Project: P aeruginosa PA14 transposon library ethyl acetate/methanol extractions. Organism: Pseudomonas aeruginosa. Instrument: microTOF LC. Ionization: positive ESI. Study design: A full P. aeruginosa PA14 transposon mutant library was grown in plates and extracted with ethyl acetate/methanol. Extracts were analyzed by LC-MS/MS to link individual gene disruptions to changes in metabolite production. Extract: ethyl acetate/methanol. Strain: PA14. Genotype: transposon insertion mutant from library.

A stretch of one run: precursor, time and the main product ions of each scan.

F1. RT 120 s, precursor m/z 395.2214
363.1821 (16.1)
346.1607 (10.4)
345.1839 (12.5)
340.2152 (9.7)
339.2000 (16.1)
334.1723 (11.3)
328.1373 (10.7)
327.1486 (8.7)
322.1691 (9.7)
317.1779 (8.0)
314.1716 (9.4)
267.1280 (15.6)
266.1265 (100.0)
249.0994 (34.7)
248.1197 (18.4)
245.1121 (18.2)
238.1330 (14.2)
235.1318 (8.3)
226.1230 (10.6)
225.1398 (7.5)
222.1030 (12.1)
221.1019 (20.3)
217.1199 (30.3)
207.1178 (15.4)
183.1469 (9.7)
181.0958 (15.2)
176.0999 (7.1)
167.1122 (7.1)
167.0381 (7.6)
166.1304 (7.5)
166.0674 (12.5)
156.0770 (12.1)
155.0966 (54.8)
116.0740 (9.9)
110.0724 (69.7)
70.0665 (28.8)

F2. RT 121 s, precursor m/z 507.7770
491.2382 (25.2)
475.2076 (37.8)
474.2105 (44.3)
473.2289 (14.9)
425.7218 (19.8)
364.1802 (22.5)
363.1835 (63.0)
346.1572 (48.1)
345.1680 (33.2)
334.2073 (15.3)
329.1863 (24.0)
328.6833 (16.8)
328.1837 (27.1)
327.1623 (35.1)
316.6620 (17.6)
315.1681 (29.8)
314.1735 (68.7)
300.1510 (21.0)
266.1324 (63.7)
249.1038 (14.9)
246.1259 (22.5)
237.1199 (14.9)
225.0670 (13.7)
218.1234 (40.5)
217.1189 (100.0)
213.1187 (17.2)
208.1071 (26.3)
197.1303 (21.0)
191.0786 (43.1)
183.1689 (15.3)
181.1004 (16.8)
179.0857 (13.7)
173.0891 (17.9)
155.0927 (35.1)
84.0501 (15.6)
70.0605 (13.4)

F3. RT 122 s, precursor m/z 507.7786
491.2363 (12.3)
476.2636 (9.0)
475.2070 (10.9)
474.2102 (44.0)
473.2292 (27.9)
446.2174 (9.5)
364.1788 (6.2)
363.1807 (39.7)
347.1639 (7.4)
346.1556 (26.5)
345.1676 (29.2)
328.6897 (9.5)
328.1798 (13.9)
315.1781 (13.8)
314.1736 (72.0)
300.1467 (12.3)
272.1444 (7.6)
266.1269 (30.5)
263.1356 (6.7)
249.1000 (10.6)
246.1239 (8.1)
237.1187 (23.5)
235.1215 (18.1)
232.1261 (6.6)
218.1213 (12.8)
217.1197 (100.0)
209.0956 (10.6)
208.1081 (18.3)
199.1103 (8.6)
191.0850 (19.0)
181.0939 (6.5)
180.1140 (6.8)
155.0945 (9.5)
110.0720 (17.1)
101.0733 (6.2)
70.0678 (9.1)

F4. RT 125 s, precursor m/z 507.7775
506.2188 (9.6)
476.2684 (13.2)
474.2086 (22.5)
473.2088 (15.3)
446.2080 (10.1)
363.1770 (35.5)
351.1912 (13.5)
347.1503 (9.3)
346.6722 (9.3)
346.1499 (11.1)
345.1595 (15.8)
339.2006 (16.1)
337.6996 (9.8)
329.1735 (10.9)
328.1713 (13.5)
314.1696 (37.0)
312.1757 (9.3)
302.1508 (9.3)
300.1410 (14.5)
287.1656 (10.4)
267.1243 (17.4)
266.1245 (45.8)
251.1035 (9.6)
241.0318 (9.3)
237.1180 (17.9)
235.1158 (11.7)
227.1113 (12.4)
217.1202 (100.0)
213.1245 (36.5)
200.1192 (11.4)
198.1270 (13.2)
195.1150 (11.7)
191.0807 (13.0)
169.1118 (10.1)
167.0789 (11.1)
147.0733 (9.3)

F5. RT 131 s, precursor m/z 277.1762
264.2098 (13.6)
246.1350 (4.6)
245.1357 (8.5)
244.1286 (42.2)
241.1604 (4.2)
227.1035 (37.4)
212.1521 (13.9)
211.1432 (93.9)
197.1321 (19.0)
194.1329 (12.2)
193.1434 (8.9)
187.0447 (5.4)
185.8437 (6.2)
184.1488 (10.8)
183.1483 (92.0)
170.1305 (12.3)
169.1327 (56.5)
165.1378 (6.8)
151.1216 (4.6)
148.0954 (4.2)
147.0760 (51.4)
142.1151 (5.4)
137.0681 (15.2)
131.0564 (7.1)
130.0473 (26.7)
127.0837 (6.6)
126.0555 (6.8)
115.0881 (13.8)
102.9786 (4.4)
99.0646 (5.5)
98.0563 (8.2)
87.0980 (5.0)
86.0966 (52.3)
84.0456 (38.5)
71.0668 (5.7)
70.0646 (100.0)

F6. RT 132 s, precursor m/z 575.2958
558.2793 (10.5)
530.3031 (4.4)
470.2353 (4.6)
447.2567 (19.0)
429.2141 (19.5)
428.2118 (100.0)
331.1621 (49.5)
326.1570 (4.5)
315.1431 (5.3)
314.1422 (4.9)
296.1218 (4.4)
281.1166 (4.3)
279.1138 (5.7)
262.7048 (4.3)
259.1219 (6.2)
251.1425 (5.5)
246.1335 (17.5)
245.1270 (29.2)
244.1289 (11.5)
234.1094 (20.7)
233.1315 (4.8)
231.1247 (6.9)
229.1473 (5.5)
227.1410 (4.6)
226.1189 (23.2)
225.0855 (7.2)
218.1277 (10.7)
217.1317 (52.5)
216.0993 (11.3)
211.1435 (5.9)
201.1295 (5.5)
198.1272 (5.9)
120.0810 (18.6)
108.1319 (5.0)
101.0217 (4.3)
98.0585 (5.3)

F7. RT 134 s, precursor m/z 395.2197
363.1775 (10.2)
352.1520 (10.2)
345.1598 (10.4)
339.1985 (22.3)
326.1686 (12.7)
322.1937 (11.9)
312.1068 (11.0)
288.1386 (9.9)
286.0865 (10.7)
279.1329 (12.7)
276.1612 (14.1)
272.1136 (11.0)
266.1235 (100.0)
252.0907 (10.4)
249.0971 (38.4)
248.1191 (23.4)
238.1388 (12.7)
235.1212 (10.2)
230.1631 (19.8)
229.1514 (31.3)
222.0971 (10.2)
221.1051 (16.1)
217.1193 (46.3)
213.0582 (9.9)
207.1214 (11.9)
183.1501 (16.1)
181.0930 (16.9)
176.0847 (15.3)
156.0937 (12.1)
155.0923 (61.9)
150.0533 (11.0)
116.0669 (12.7)
113.0694 (13.8)
110.0730 (63.8)
95.0710 (10.2)
70.0655 (29.7)

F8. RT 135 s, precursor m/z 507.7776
491.2332 (28.1)
476.2622 (21.5)
474.2136 (33.6)
447.2172 (11.1)
376.1676 (16.1)
373.4090 (10.6)
363.1781 (21.0)
351.1828 (10.6)
346.1541 (40.7)
345.1628 (13.8)
342.1848 (11.6)
337.1803 (14.6)
328.6940 (19.5)
328.1718 (13.6)
314.1707 (91.6)
312.1883 (14.8)
303.1655 (14.8)
296.1582 (17.0)
266.1220 (46.7)
263.1424 (12.1)
254.1293 (15.6)
246.1154 (12.1)
244.1644 (15.1)
229.1455 (13.8)
223.1203 (14.3)
218.1215 (17.5)
217.1202 (100.0)
215.1514 (15.1)
209.0967 (18.5)
208.1095 (17.0)
191.0856 (31.3)
181.0992 (18.0)
155.0864 (10.6)
138.0650 (10.9)
110.0720 (10.6)
70.0625 (12.6)

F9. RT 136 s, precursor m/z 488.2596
463.7122 (4.6)
393.1740 (4.9)
351.6512 (4.6)
343.1805 (5.7)
342.1882 (27.1)
341.1851 (100.0)
332.1592 (8.8)
305.1534 (4.7)
279.1401 (8.6)
262.1270 (7.1)
261.1294 (14.5)
256.1247 (5.4)
250.1090 (5.4)
246.1211 (7.9)
245.1236 (73.2)
244.1299 (76.9)
243.1346 (5.7)
233.1338 (4.5)
227.1015 (11.3)
226.1199 (4.5)
218.1404 (13.6)
217.1334 (62.7)
213.1259 (11.0)
212.1047 (5.6)
211.1433 (9.2)
199.1088 (10.6)
196.1048 (5.9)
183.1503 (14.5)
154.0461 (5.0)
147.0769 (14.8)
130.0543 (5.0)
126.0585 (4.3)
120.0827 (26.0)
119.0455 (4.5)
86.0958 (5.3)
70.0657 (9.6)

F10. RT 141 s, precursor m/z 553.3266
553.3251 (7.4)
536.3309 (6.2)
441.2488 (4.9)
440.2519 (24.7)
423.2303 (11.0)
343.1889 (15.9)
326.1797 (19.8)
325.1872 (29.8)
309.1479 (17.0)
308.1662 (7.7)
292.1342 (6.2)
282.1438 (4.9)
267.1345 (5.9)
245.1233 (8.7)
244.1311 (16.7)
239.1400 (8.9)
231.1176 (13.9)
230.1195 (41.1)
229.1541 (100.0)
227.1033 (5.4)
214.0958 (4.9)
213.1117 (13.8)
212.1048 (61.5)
211.1452 (21.0)
197.1264 (7.2)
196.0601 (4.5)
195.0726 (9.8)
184.1109 (8.8)
183.1480 (22.6)
147.0789 (5.9)
138.0530 (5.4)
136.0756 (4.5)
133.0607 (5.9)
116.0669 (5.0)
86.0957 (5.0)
70.0627 (5.8)

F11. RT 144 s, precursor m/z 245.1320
217.1366 (22.0)
217.0686 (12.0)
186.0961 (7.6)
173.1142 (10.3)
172.1132 (20.3)
170.0999 (8.6)
160.1172 (7.9)
158.0946 (9.6)
154.0741 (100.0)
153.0668 (19.9)
131.0521 (8.9)
130.0616 (12.0)
126.0692 (13.4)
124.0770 (8.2)
121.0849 (8.2)
120.0813 (55.7)
105.0721 (11.0)
103.0565 (7.9)
99.0648 (22.7)
98.0571 (11.0)
94.0732 (12.0)
83.0480 (9.3)
81.0734 (7.2)
70.0818 (13.4)

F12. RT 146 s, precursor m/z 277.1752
265.1390 (7.6)
263.1443 (31.0)
239.1371 (42.1)
238.1516 (6.4)
234.1606 (8.5)
230.1223 (19.6)
229.1531 (30.2)
223.1195 (7.0)
220.1410 (24.0)
212.1048 (71.7)
211.1433 (20.0)
209.0585 (6.4)
207.0359 (6.2)
195.0807 (41.9)
194.0900 (6.4)
189.0995 (7.8)
185.1365 (7.4)
184.1112 (60.1)
183.1503 (78.9)
170.0834 (7.8)
168.0899 (12.6)
167.0816 (100.0)
150.0574 (10.3)
143.0327 (8.9)
138.1282 (7.4)
125.0690 (15.3)
122.0619 (11.8)
112.0781 (6.6)
95.0650 (6.2)
88.0407 (8.3)
87.0570 (21.1)
86.0963 (60.7)
81.0333 (6.8)
71.0724 (7.2)
70.0657 (34.1)
69.0664 (12.4)

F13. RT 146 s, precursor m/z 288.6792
272.0754 (7.7)
265.1183 (9.6)
253.1044 (7.2)
251.1545 (25.5)
243.1350 (15.1)
234.0870 (8.5)
229.1531 (8.5)
225.1245 (8.0)
224.1584 (22.3)
223.1562 (55.2)
212.0982 (15.4)
206.1344 (11.4)
200.0792 (6.6)
196.0694 (9.3)
191.0415 (7.4)
179.1369 (8.8)
178.1337 (65.8)
167.0781 (11.7)
165.1324 (8.0)
165.0339 (8.8)
158.0513 (7.4)
155.0447 (23.1)
154.0701 (10.1)
144.0866 (7.7)
126.0515 (6.9)
120.0771 (6.6)
119.0596 (9.0)
116.0703 (14.3)
115.0941 (7.4)
111.0720 (9.3)
110.0712 (100.0)
98.0651 (8.8)
95.0588 (17.5)
93.0406 (8.2)
86.0977 (15.4)
70.0683 (9.8)

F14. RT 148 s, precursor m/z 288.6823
287.1663 (5.3)
285.1715 (4.4)
271.1508 (5.8)
266.1050 (6.2)
252.0912 (4.2)
251.1429 (13.8)
242.9461 (4.9)
240.1722 (5.1)
229.1590 (10.4)
226.1584 (5.6)
224.1474 (7.2)
223.1563 (38.8)
213.0959 (6.0)
206.1234 (15.9)
202.0995 (5.6)
181.1085 (4.8)
179.1624 (6.7)
178.1359 (25.9)
169.0956 (6.5)
167.0710 (4.6)
165.0340 (5.6)
163.0584 (5.8)
160.0286 (4.2)
152.0434 (5.8)
149.1026 (6.7)
136.0981 (4.4)
130.0722 (5.1)
125.0730 (4.2)
122.0970 (5.6)
119.0595 (4.8)
117.0718 (4.1)
116.0690 (15.0)
110.0716 (100.0)
95.0632 (5.1)
86.0959 (4.8)
70.0658 (10.1)

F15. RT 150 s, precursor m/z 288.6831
251.1492 (24.9)
235.1443 (3.5)
233.1297 (4.2)
224.1580 (13.8)
223.1579 (77.7)
206.1303 (11.9)
188.0841 (3.8)
181.1069 (3.1)
179.1383 (7.9)
178.1361 (53.8)
171.0991 (3.3)
149.1086 (7.5)
142.1043 (3.2)
116.0699 (12.1)
111.0739 (6.5)
110.0720 (100.0)
95.0608 (8.7)
83.0592 (8.9)

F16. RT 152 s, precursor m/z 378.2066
326.1927 (13.1)
316.1538 (11.4)
309.1468 (42.7)
308.1681 (13.8)
298.1527 (11.2)
282.1124 (10.7)
270.1479 (10.0)
267.1203 (10.4)
264.1404 (13.5)
263.1359 (10.2)
244.1599 (9.7)
230.1605 (10.4)
229.1556 (100.0)
225.1176 (9.0)
218.1314 (9.3)
217.0502 (9.5)
214.1054 (14.5)
212.1068 (47.5)
203.0723 (23.3)
201.1291 (25.9)
195.0730 (23.5)
184.1091 (64.6)
183.1509 (33.5)
175.0725 (38.7)
167.0819 (55.1)
166.1004 (9.5)
157.0628 (41.8)
153.0749 (11.6)
149.0950 (11.6)
147.0629 (10.0)
132.1031 (18.5)
125.0719 (10.7)
115.0471 (17.3)
86.0969 (31.3)
70.0663 (40.1)
69.0718 (14.3)

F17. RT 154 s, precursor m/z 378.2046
324.0773 (4.8)
318.1380 (4.0)
310.1284 (5.9)
307.6639 (6.7)
301.1273 (6.7)
267.1247 (4.9)
263.1393 (8.9)
245.1365 (4.9)
239.0788 (4.0)
230.1582 (15.1)
229.1569 (100.0)
228.0848 (6.8)
217.1378 (5.7)
212.1105 (3.8)
201.1443 (5.6)
186.1134 (4.6)
183.1428 (9.2)
179.0855 (4.5)
175.0736 (3.8)
166.0837 (4.5)
158.1152 (5.6)
155.0763 (3.7)
145.0521 (5.1)
125.0800 (7.2)
121.0919 (4.5)
120.0827 (13.7)
112.0779 (6.1)
110.0159 (6.1)
107.0478 (5.3)
103.0564 (4.6)
98.0649 (4.6)
86.0988 (5.9)
84.0792 (6.1)
72.0807 (3.8)
71.0670 (4.0)
70.0673 (5.3)

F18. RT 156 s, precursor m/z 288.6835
266.0836 (6.9)
251.1552 (28.8)
249.1543 (7.8)
243.1343 (7.5)
224.1557 (15.8)
223.1577 (96.5)
215.1379 (6.1)
207.1508 (9.2)
206.1219 (5.8)
206.0276 (6.6)
192.1438 (6.6)
187.0970 (8.1)
179.1364 (13.3)
178.1327 (94.5)
176.0615 (6.9)
175.0507 (6.9)
170.0164 (6.6)
154.0221 (5.8)
150.0767 (5.8)
145.0518 (6.3)
144.0480 (6.6)
137.9630 (8.6)
132.0754 (10.1)
126.1013 (6.6)
118.0668 (9.5)
116.0717 (17.0)
111.0746 (8.6)
110.0723 (100.0)
107.0609 (9.8)
95.0585 (8.6)
86.0957 (8.6)
83.0594 (10.7)
70.0681 (12.7)

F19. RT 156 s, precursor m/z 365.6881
349.1451 (8.4)
295.1376 (14.9)
284.1814 (11.7)
283.0543 (10.0)
269.9864 (8.7)
269.1296 (9.7)
245.1696 (34.0)
244.1663 (98.4)
243.0724 (12.0)
228.1464 (9.1)
227.1559 (9.4)
226.2442 (8.7)
225.1047 (11.7)
221.0871 (8.1)
218.1359 (25.9)
217.1355 (51.5)
199.0611 (8.7)
193.1435 (12.6)
187.1145 (12.3)
185.1058 (8.4)
184.0580 (10.0)
179.0596 (9.4)
176.0784 (7.8)
168.0772 (8.4)
167.0844 (100.0)
159.1264 (8.4)
148.1154 (12.3)
147.1132 (29.4)
139.0822 (11.0)
127.0478 (9.7)
122.0657 (11.3)
120.0768 (10.7)
101.1115 (10.0)
98.0585 (8.7)
84.0849 (8.4)
70.0665 (23.0)

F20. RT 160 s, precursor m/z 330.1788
316.1578 (10.1)
300.1515 (9.9)
299.1560 (15.7)
298.1516 (62.6)
281.1649 (11.7)
280.0378 (9.1)
270.1621 (42.7)
245.1285 (49.3)
229.1231 (11.2)
227.1113 (14.7)
225.1306 (9.6)
218.1372 (28.5)
217.1322 (100.0)
199.1096 (40.5)
197.1230 (10.7)
195.1146 (10.4)
183.1119 (28.3)
169.0970 (100.0)
152.0974 (15.2)
141.1024 (60.3)
139.0881 (10.9)
137.0659 (9.9)
133.0879 (12.0)
123.0845 (9.9)
121.0844 (9.3)
120.0819 (41.1)
119.0938 (9.3)
118.0888 (20.5)
111.0945 (13.6)
109.0749 (9.9)
103.0561 (8.8)
102.0556 (9.1)
98.0583 (8.8)
84.0439 (36.0)
72.0804 (32.8)
70.0633 (15.7)

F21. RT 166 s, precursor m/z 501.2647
484.2927 (8.7)
477.2495 (8.1)
465.1823 (6.4)
420.1990 (6.6)
415.1938 (12.2)
387.2033 (7.3)
380.2267 (6.5)
365.2212 (10.4)
338.2275 (7.3)
337.2224 (31.0)
329.1975 (6.4)
318.1463 (10.7)
301.1942 (21.0)
290.1551 (7.7)
269.1687 (6.9)
261.1239 (22.7)
253.1437 (10.6)
252.1377 (15.8)
245.1317 (25.7)
240.1747 (9.3)
233.1304 (37.7)
231.1231 (16.9)
230.1126 (100.0)
229.0956 (6.2)
224.1446 (6.6)
217.1302 (12.7)
213.0874 (58.3)
211.1426 (10.7)
204.1420 (6.1)
183.1513 (29.2)
155.0820 (20.0)
136.0745 (17.5)
133.0608 (8.5)
127.0840 (13.3)
120.0811 (15.2)
70.0642 (23.4)

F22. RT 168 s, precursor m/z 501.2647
476.2576 (5.1)
408.1951 (6.8)
387.2104 (8.1)
365.2163 (13.4)
339.1423 (5.3)
337.2265 (23.5)
302.1498 (13.2)
301.1863 (10.1)
293.1440 (5.5)
290.1440 (8.2)
283.1451 (6.4)
269.1629 (8.9)
261.1240 (8.4)
253.1344 (9.3)
252.1392 (17.9)
245.1318 (18.6)
240.1738 (12.1)
233.1301 (22.8)
231.1118 (15.9)
230.1146 (100.0)
229.1007 (48.7)
217.1317 (22.9)
213.0895 (26.4)
211.1410 (6.0)
204.1360 (6.2)
185.1581 (9.3)
185.0867 (7.5)
184.1534 (6.7)
184.0759 (31.3)
183.1499 (25.0)
156.0818 (7.8)
155.0818 (34.5)
137.0777 (5.4)
136.0784 (15.6)
133.0627 (6.2)
70.0662 (10.2)

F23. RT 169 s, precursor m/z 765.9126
595.3221 (3.2)
594.3195 (5.5)
530.2997 (12.5)
399.2090 (3.6)
376.2178 (6.3)
365.2197 (13.0)
337.2251 (7.4)
302.1539 (6.3)
284.1463 (4.2)
252.1368 (4.7)
245.1305 (4.8)
233.1272 (6.2)
230.1185 (7.6)
229.1566 (100.0)
217.1342 (6.4)
183.1497 (5.5)
156.0859 (3.2)
155.0820 (20.1)
136.0805 (3.1)
127.0885 (9.2)
70.0706 (3.1)

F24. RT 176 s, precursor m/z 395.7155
391.1732 (9.1)
390.1689 (9.4)
371.2095 (11.6)
318.1575 (9.9)
307.1307 (9.9)
305.0529 (9.4)
302.1601 (11.6)
295.1546 (8.6)
285.1817 (9.6)
284.1442 (11.3)
262.1331 (15.5)
261.1279 (72.4)
246.1335 (10.6)
245.1288 (57.4)
233.1318 (55.9)
229.1553 (30.3)
218.1420 (22.9)
217.1347 (100.0)
213.1606 (10.3)
197.1324 (13.5)
193.0993 (9.6)
184.0927 (8.4)
181.0782 (9.4)
173.9703 (8.9)
168.0910 (15.8)
158.0969 (10.3)
155.0819 (32.8)
137.0760 (11.3)
136.0771 (84.7)
132.0859 (8.4)
127.0859 (14.5)
126.0512 (15.3)
120.0812 (34.2)
109.0752 (9.9)
107.0477 (8.6)
70.0661 (60.4)

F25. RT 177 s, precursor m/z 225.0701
225.0684 (24.7)
207.0571 (27.4)
198.0685 (3.5)
181.0751 (3.4)
180.0656 (20.9)
179.0620 (100.0)
178.0377 (3.4)
171.0567 (3.6)
170.0581 (6.4)
153.0487 (3.4)
152.0516 (13.4)
128.0503 (5.5)

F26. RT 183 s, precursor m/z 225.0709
225.0678 (17.1)
208.0542 (7.6)
207.0565 (43.1)
197.0712 (14.8)
181.0766 (8.2)
180.0632 (13.4)
179.0615 (100.0)
171.0530 (3.7)
170.0542 (3.4)
153.0436 (8.2)
152.0525 (8.1)

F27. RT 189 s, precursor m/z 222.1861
222.1832 (16.1)
208.0636 (4.3)
207.0575 (53.3)
197.0757 (13.6)
196.0777 (7.5)
181.0762 (5.9)
180.0588 (5.0)
179.0590 (100.0)
178.0321 (40.6)
174.9805 (8.2)
171.0596 (11.6)
170.0662 (4.5)
168.1185 (6.6)
160.0201 (7.3)
153.0427 (6.1)
152.0508 (10.0)
150.0454 (4.8)
149.0944 (8.4)
147.0777 (4.5)
120.0505 (5.7)

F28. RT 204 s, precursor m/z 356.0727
335.0570 (14.8)
317.0435 (25.5)
313.1994 (11.7)
308.0991 (11.7)
295.0714 (7.7)
291.1004 (7.0)
281.0200 (10.1)
274.0612 (10.7)
273.0546 (95.0)
262.0540 (17.8)
256.0423 (10.1)
255.0459 (56.1)
253.0349 (10.7)
244.0292 (9.1)
240.1614 (10.4)
239.0366 (7.0)
237.0309 (30.9)
226.0808 (8.1)
225.0661 (67.1)
220.0266 (15.4)
219.0228 (23.2)
209.0624 (6.7)
208.0583 (9.4)
207.0559 (37.9)
200.1144 (6.7)
198.0728 (11.7)
197.0721 (24.5)
181.0031 (4.7)
179.0618 (100.0)
171.0733 (10.7)
169.0369 (8.7)
135.9934 (7.0)
129.0527 (10.7)

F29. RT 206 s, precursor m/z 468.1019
430.2563 (4.1)
370.1109 (5.2)
346.2091 (3.6)
320.2438 (4.2)
299.0374 (8.6)
291.0887 (3.8)
283.1076 (3.3)
274.0604 (3.7)
273.0518 (8.4)
265.0619 (3.9)
263.0456 (5.4)
255.0380 (12.7)
253.0447 (17.4)
247.0474 (100.0)
246.1426 (3.3)
245.1757 (10.2)
244.1618 (5.7)
230.1144 (3.6)
225.0671 (19.4)
219.0233 (3.1)
212.1100 (3.7)
208.0543 (6.4)
207.0581 (9.3)
185.0796 (3.7)
169.1364 (3.3)
159.1262 (3.6)
157.1145 (4.4)
119.0869 (4.1)

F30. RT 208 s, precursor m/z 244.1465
242.1554 (20.4)
227.0984 (16.1)
213.1142 (14.6)
212.1078 (55.4)
211.0997 (19.0)
210.2116 (23.4)
202.0854 (45.2)
194.9015 (27.7)
186.0524 (61.3)
185.0800 (20.4)
184.0739 (80.2)
183.0693 (22.6)
176.0616 (14.6)
175.0636 (20.4)
174.0629 (21.2)
172.0781 (70.8)
161.0783 (27.7)
160.0686 (64.2)
159.0665 (100.0)
148.0380 (24.8)
146.0593 (14.6)
119.0732 (16.8)
105.0328 (21.9)
96.0680 (21.2)

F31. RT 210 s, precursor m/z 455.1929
455.1895 (100.0)
438.1202 (6.0)
410.2796 (5.5)
397.4068 (12.0)
393.1110 (5.7)
356.1238 (6.5)
318.1153 (7.9)
312.0059 (8.2)
289.0053 (9.5)
279.0583 (5.5)
259.0301 (7.1)
258.1588 (7.4)
255.1159 (6.5)
251.1205 (8.2)
247.0464 (6.3)
240.1128 (6.5)
239.0769 (7.6)
237.0215 (5.2)
233.2001 (5.2)
233.1320 (5.5)
230.1581 (15.5)
227.1284 (5.7)
223.0918 (10.4)
211.0782 (8.4)
207.0448 (7.1)
136.1129 (7.6)
105.0721 (12.3)

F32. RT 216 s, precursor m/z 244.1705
244.1703 (100.0)
242.1536 (11.6)
228.1374 (3.2)
202.0857 (3.5)
198.0916 (2.2)
193.0642 (2.8)
188.0941 (2.2)
187.0975 (2.5)
186.0952 (9.3)
185.0862 (4.9)
184.0755 (18.5)
176.0704 (1.7)
175.0688 (3.7)
174.0548 (7.5)
173.0784 (6.7)
172.0748 (21.6)
169.0873 (2.8)
168.0779 (1.9)
162.0507 (4.2)
160.0748 (1.4)
159.0674 (46.0)
158.9982 (2.3)
158.0614 (7.1)
154.0700 (3.0)
148.0615 (3.2)
147.0624 (5.8)
146.0605 (13.1)
131.0741 (2.0)
130.0690 (1.9)
123.1204 (3.1)
117.0649 (2.0)
85.0287 (2.2)

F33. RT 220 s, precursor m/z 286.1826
286.1815 (100.0)
271.1880 (6.4)
270.1857 (46.2)
244.9363 (6.6)
228.1270 (10.0)
227.1172 (6.4)
224.1015 (5.5)
222.0927 (6.6)
212.1008 (20.1)
209.1506 (5.8)
202.0850 (18.1)
201.0714 (7.1)
198.0929 (37.2)
187.0533 (9.1)
186.0869 (9.7)
185.0826 (15.9)
184.0740 (30.8)
183.0712 (15.5)
177.0437 (7.7)
175.0675 (7.1)
174.0569 (16.6)
173.0801 (5.3)
172.0748 (21.9)
171.1234 (5.1)
162.0524 (10.8)
160.0707 (14.4)
159.0686 (54.0)
147.0651 (10.6)
147.0004 (6.6)
146.0611 (7.5)
145.0563 (7.1)
138.9905 (8.4)
132.0459 (10.0)
105.0718 (7.3)
103.0562 (5.1)
70.0656 (10.2)

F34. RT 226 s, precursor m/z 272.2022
272.2033 (100.0)
270.2952 (2.4)
270.1844 (38.8)
270.0913 (3.4)
268.1569 (2.1)
245.9253 (3.7)
235.0041 (3.0)
233.9988 (3.3)
229.1587 (3.1)
200.0518 (2.7)
198.0917 (8.1)
197.0699 (3.0)
190.0381 (2.6)
189.0290 (2.2)
187.0972 (3.0)
186.0827 (2.6)
185.0880 (13.2)
184.0767 (27.0)
176.0786 (3.0)
175.0651 (3.7)
173.0828 (8.3)
172.0774 (27.8)
162.0505 (3.5)
160.0698 (5.0)
159.0687 (38.0)
158.0546 (2.8)
147.0779 (2.5)
146.0593 (7.3)
131.0739 (2.4)
130.0615 (3.9)
118.0669 (2.5)
102.9270 (3.0)

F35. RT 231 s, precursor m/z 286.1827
271.1920 (20.7)
270.1838 (46.1)
269.1386 (24.3)
256.1651 (14.2)
233.9010 (17.2)
230.1049 (21.9)
227.0886 (17.7)
226.9637 (14.2)
226.1238 (16.6)
216.9460 (16.0)
212.1067 (29.6)
210.0913 (18.3)
200.0981 (26.0)
199.1060 (39.6)
198.0920 (56.8)
192.0554 (23.7)
188.0699 (16.0)
186.0639 (20.7)
185.0844 (20.1)
184.0745 (91.1)
183.0669 (33.1)
182.0572 (23.1)
176.0636 (16.0)
175.0620 (24.3)
174.0543 (45.5)
173.0802 (17.7)
172.0788 (47.9)
162.0634 (39.6)
160.0733 (34.9)
159.0725 (100.0)
158.0588 (34.9)
146.0612 (40.2)
145.0518 (14.2)
144.0403 (20.1)
123.1200 (13.6)
104.0551 (18.3)

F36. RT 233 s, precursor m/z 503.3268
463.2868 (3.3)
430.8658 (4.8)
413.8245 (6.1)
364.1310 (3.6)
363.9608 (5.1)
261.1574 (3.9)
260.1625 (53.4)
258.1484 (4.3)
250.1718 (3.8)
246.1754 (7.7)
245.1757 (15.8)
244.1698 (100.0)
242.2310 (5.1)
240.0732 (4.3)
172.0802 (3.1)
156.9711 (3.6)
153.1297 (4.6)
134.9700 (3.4)

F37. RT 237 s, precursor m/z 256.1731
252.9513 (8.8)
243.0645 (10.9)
234.9353 (8.0)
214.0870 (8.8)
202.0831 (5.9)
201.0804 (25.6)
200.0660 (15.6)
199.0969 (12.2)
198.0956 (26.5)
189.0812 (11.3)
188.0721 (15.1)
186.0756 (18.9)
185.0841 (33.2)
184.0758 (44.1)
182.0915 (13.0)
175.0628 (100.0)
174.0549 (10.1)
173.0830 (10.9)
172.0797 (34.0)
170.0661 (8.8)
162.0507 (11.3)
159.0672 (61.8)
158.0506 (11.8)
146.0591 (23.1)
134.9400 (12.2)
132.0752 (8.8)
119.0660 (16.0)
84.9579 (10.1)

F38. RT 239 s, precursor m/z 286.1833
286.1801 (100.0)
284.1922 (15.5)
270.1831 (7.7)
240.2402 (6.7)
240.1414 (11.9)
224.0916 (10.6)
213.1080 (14.7)
212.1004 (7.5)
202.1118 (5.7)
201.0801 (7.7)
200.0637 (8.5)
199.0963 (10.1)
198.0912 (31.7)
196.0772 (9.5)
189.0809 (5.9)
188.0680 (11.9)
186.0609 (16.0)
185.0785 (22.4)
184.0765 (22.4)
183.0704 (17.0)
177.1028 (5.9)
176.0713 (13.7)
175.0632 (34.8)
174.0556 (8.0)
172.0756 (29.4)
162.0527 (35.8)
161.0858 (8.5)
160.0722 (19.6)
159.0646 (56.4)
158.0562 (22.2)
156.0773 (9.3)
147.0697 (18.8)
146.0608 (8.5)
144.0323 (8.5)
130.0610 (8.0)
104.0419 (5.7)

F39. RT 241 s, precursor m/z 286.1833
286.1819 (100.0)
284.2043 (14.2)
254.1524 (3.9)
252.1609 (4.1)
243.1735 (3.9)
242.1607 (4.1)
240.1407 (8.0)
228.1363 (3.9)
226.1226 (5.8)
214.1196 (5.8)
212.1084 (9.0)
210.0868 (7.3)
201.0840 (3.8)
199.0982 (5.8)
198.0919 (39.0)
196.0684 (4.6)
188.0688 (14.1)
187.1315 (3.8)
186.0573 (20.2)
184.0761 (20.5)
183.0713 (10.2)
180.1013 (4.2)
176.0706 (9.9)
175.0604 (21.6)
174.0558 (6.2)
172.0774 (29.0)
169.0948 (3.8)
168.0851 (6.2)
162.0604 (5.9)
160.0710 (6.2)
159.0675 (27.7)
158.0635 (10.4)
147.0679 (5.1)
146.0636 (13.1)
145.0515 (4.7)
121.0283 (4.6)

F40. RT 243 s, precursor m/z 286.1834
286.1806 (100.0)
284.2004 (17.4)
240.1387 (11.1)
228.1075 (6.1)
227.1266 (6.2)
226.1184 (7.9)
212.1138 (4.7)
210.0965 (5.8)
201.0712 (5.8)
200.0777 (5.3)
199.0959 (7.5)
198.0917 (41.0)
197.0886 (10.7)
189.0723 (4.7)
188.0705 (22.4)
186.0584 (15.7)
185.0813 (10.1)
184.0759 (57.3)
183.0697 (11.7)
176.0747 (8.1)
175.0630 (35.5)
174.0581 (9.4)
172.0777 (34.6)
162.0569 (30.8)
160.0738 (14.8)
159.0674 (38.1)
158.0615 (14.5)
156.0810 (4.9)
147.0675 (9.0)
146.0567 (4.9)
144.0423 (9.9)
142.0352 (7.6)
130.0684 (4.4)
129.0606 (4.9)
116.0513 (5.3)
94.0667 (5.2)
